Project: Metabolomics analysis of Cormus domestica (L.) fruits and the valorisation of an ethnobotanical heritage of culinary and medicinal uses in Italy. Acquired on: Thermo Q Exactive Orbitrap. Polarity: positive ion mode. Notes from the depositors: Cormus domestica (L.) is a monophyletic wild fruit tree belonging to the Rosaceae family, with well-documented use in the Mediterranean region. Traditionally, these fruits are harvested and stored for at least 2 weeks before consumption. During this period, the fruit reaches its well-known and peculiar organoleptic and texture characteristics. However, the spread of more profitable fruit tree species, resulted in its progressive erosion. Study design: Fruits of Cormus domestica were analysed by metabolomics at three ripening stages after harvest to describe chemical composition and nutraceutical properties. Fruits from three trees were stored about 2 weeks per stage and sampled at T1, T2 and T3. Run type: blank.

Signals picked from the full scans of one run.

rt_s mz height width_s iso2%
346 141.127 4.9e5 38 -
347 180.159 9.2e5 30 -
347 251.185 2.6e6 11 -
347 128.979 9.7e5 324 -
348 296.243 8.2e5 8 -
348 287.146 5.2e5 13 -
348 209.078 4.6e5 19 -
348 224.133 2.2e6 33 -
348 239.125 2.2e6 23 -
348 217.106 6.3e5 9 -
348 205.083 4.3e5 8 -
349 201.088 6.4e5 17 -
349 153.054 9.2e5 2 -
349 172.115 4.8e5 10 -
349 164.136 6.0e5 30 -
350 186.118 1.1e6 28 -
351 175.096 2.3e6 3 -
351 220.154 5.9e5 2 -
351 247.210 5.1e5 40 -
351 153.054 7.8e5 3 -
351 337.700 1.7e6 3 -
351 652.411 8.0e5 2 -
351 340.178 7.5e5 3 -
351 252.180 4.4e5 5 -
352 235.154 1.1e6 9 -
352 592.353 1.1e6 3 -
352 335.222 1.1e6 3 -
352 344.689 1.0e6 3 -
352 347.167 6.2e5 3 -
352 342.212 5.9e5 2 -
352 597.308 5.8e5 2 -
352 351.679 8.2e5 3 -
352 537.251 6.1e5 2 -
352 183.078 1.8e6 17 -
352 532.296 1.5e6 3 -
352 280.212 1.3e6 10 -
352 354.157 7.8e5 3 -
352 318.227 6.3e5 24 -
352 349.202 5.1e5 2 -
353 272.185 7.1e5 7 -
